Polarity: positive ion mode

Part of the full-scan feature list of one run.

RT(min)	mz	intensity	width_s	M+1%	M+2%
0.72	202.968	1.1e2	3	-	-
0.72	415.873	9.8e1	4	-	-
0.72	270.946	9.2e1	4	-	-
0.72	255.939	7.6e1	3	-	-
0.73	140.959	2.1e2	5	-	-
0.73	114.986	1.6e2	4	-	-
0.73	410.921	8.5e1	4	-	-
0.73	112.966	7.8e1	4	-	-
0.77	528.746	2.2e2	3	-	-
0.77	694.670	1.7e2	4	-	-
0.77	778.633	1.4e2	4	-	-
0.77	612.706	8.6e1	3	-	-
0.78	526.748	4.2e2	3	-	-
0.78	274.870	3.3e2	4	-	-
0.78	442.789	3.3e2	3	-	-
0.78	610.709	1.3e2	3	-	-
0.78	712.645	1.2e2	3	-	-
0.78	948.541	9.6e1	2	-	-
0.78	1200.428	7.5e1	2	-	-
0.79	542.719	1.1e3	3	-	-
0.79	292.841	9.8e2	3	-	-
0.79	458.760	8.9e2	3	-	-
0.79	544.720	6.6e2	3	-	-
0.79	710.637	1.6e2	4	-	-
0.79	878.560	1.5e2	2	-	-
0.79	190.908	1.5e2	3	-	-
0.79	444.786	1.4e2	3	-	-
0.79	796.596	1.1e2	4	-	-
0.79	868.542	1.1e2	2	-	-
0.79	1120.427	9.6e1	3	-	-
0.79	290.840	2.9e3	3	-	-
0.79	122.919	1.0e3	2	-	-
0.79	208.881	5.5e2	3	-	-
0.79	460.761	4.2e2	4	-	-
0.79	124.921	2.0e2	4	-	-
0.79	294.843	1.5e2	3	-	-
0.79	376.803	7.5e1	3	-	-
0.79	974.480	6.8e1	3	-	-
0.82	185.029	4.3e2	2	-	-
0.82	171.014	3.2e2	2	-	-
